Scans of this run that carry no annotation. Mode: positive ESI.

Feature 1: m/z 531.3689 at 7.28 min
mz, intensity
140.1408, 666
191.1455, 948
224.9317, 692
249.1039, 679
260.8837, 589
262.9257, 794
291.1621, 692
298.1274, 935
349.1861, 832
350.1760, 576
385.2213, 653
404.3145, 692
473.3272, 563
482.8704, 602
494.8430, 742
509.2637, 576
529.3306, 742
529.3627, 999

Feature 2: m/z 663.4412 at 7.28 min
mz, intensity
107.9646, 633
158.9663, 999
184.0736, 610
243.9388, 610
269.0862, 566
320.8705, 577
342.9000, 588
359.8162, 577
361.2294, 511
363.1724, 622
371.2611, 588
394.2813, 577
416.9082, 488
452.8281, 533
559.4071, 655
646.4402, 599
661.4122, 666
661.6272, 622

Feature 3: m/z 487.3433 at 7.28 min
mz, intensity
151.1459, 819
158.9638, 625
176.9204, 652
218.9135, 680
220.9351, 583
223.0849, 749
239.0186, 791
247.0695, 805
267.1245, 625
299.2108, 736
334.8222, 847
367.8828, 791
393.3690, 999
401.2949, 638
404.7708, 652
419.2969, 763
475.8813, 625
485.0550, 666

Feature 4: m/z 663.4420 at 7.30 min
mz, intensity
115.0752, 735
117.0541, 793
158.9634, 764
240.9386, 676
262.9292, 867
293.1648, 646
295.1513, 676
375.2740, 661
378.9222, 999
397.1700, 970
463.2702, 661
512.8523, 970
528.1026, 735
554.3146, 999
570.8638, 720
573.0626, 838
602.3455, 646
661.4377, 808

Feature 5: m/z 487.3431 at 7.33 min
mz, intensity
127.0491, 999
128.9472, 757
193.0842, 757
213.1506, 727
228.1210, 621
239.2365, 711
246.9469, 757
249.1566, 590
262.9250, 696
285.1918, 666
288.9244, 742
294.8917, 772
331.1969, 681
331.2657, 606
355.8699, 711
392.8786, 969
425.8824, 666
428.2911, 772

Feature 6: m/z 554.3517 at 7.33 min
mz, intensity
129.9865, 999
133.0883, 933
155.0162, 666
184.0720, 906
220.9316, 773
232.1302, 786
294.9361, 599
330.8964, 773
350.8892, 799
399.8997, 586
474.7953, 653
487.2961, 719
491.3397, 813
498.4564, 826
518.8279, 653
534.3870, 719
551.3015, 759
552.3955, 839

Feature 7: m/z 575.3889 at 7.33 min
mz, intensity
155.0682, 999
209.1109, 850
222.9358, 746
225.2177, 656
280.1262, 850
288.1976, 746
361.8793, 671
364.2683, 656
367.2561, 820
371.2869, 776
414.2295, 879
513.3973, 641
516.2518, 626
529.1415, 596
557.3459, 656
572.9724, 835
573.3409, 596
573.3853, 671

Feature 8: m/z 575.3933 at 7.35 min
mz, intensity
107.9665, 584
132.9829, 584
200.9446, 753
249.1129, 688
249.1525, 830
275.1591, 999
291.2194, 610
365.1543, 584
366.8981, 597
409.3233, 688
449.2010, 597
489.2843, 662
490.3105, 753
505.3452, 649
550.3259, 779
556.8533, 636
572.4301, 701
573.4066, 792

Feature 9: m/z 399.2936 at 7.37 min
mz, intensity
109.0986, 802
125.0586, 802
128.9520, 560
137.1320, 590
151.1459, 893
166.1465, 878
185.0454, 999
194.9350, 757
209.0970, 938
217.1033, 681
254.1452, 605
259.0162, 999
271.9895, 666
287.1168, 636
288.1273, 530
304.9107, 772
331.2085, 530
381.3056, 530

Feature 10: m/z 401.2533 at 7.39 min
mz, intensity
98.9826, 163
125.1344, 151
136.1342, 113
160.1176, 142
189.0110, 148
194.9309, 206
200.9506, 102
253.1660, 163
255.1617, 131
265.8835, 154
283.2635, 113
288.8914, 163
295.1318, 253
307.1984, 93
343.2208, 136
361.2144, 134
399.2679, 131
399.3064, 999

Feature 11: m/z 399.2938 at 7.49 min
mz, intensity
95.0891, 843
107.0913, 749
123.1162, 937
129.9841, 624
137.9789, 843
150.9571, 952
162.9778, 655
175.0194, 671
191.0623, 812
194.9333, 999
194.9635, 937
221.1829, 609
225.9977, 812
332.1716, 812
337.1703, 749
341.1910, 749
357.8997, 952
373.2295, 624

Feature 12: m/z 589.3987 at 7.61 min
mz, intensity
158.9709, 874
217.9364, 777
246.9469, 680
248.9431, 777
271.1395, 680
301.9288, 874
318.9227, 749
321.2334, 708
331.2839, 818
347.0427, 694
379.2711, 694
393.2140, 763
473.3221, 680
504.3833, 999
518.3838, 708
519.3403, 818
553.3735, 680
580.3800, 708

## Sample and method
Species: Acropora yongei
MS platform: maXis
Material: coral tissue extract
Method: C18 UPLC, positive ESI, maXis Q-TOF
Extract: 70% methanol
Study: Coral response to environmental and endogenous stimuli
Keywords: coral, bleaching, growth, ontogeny
Accession: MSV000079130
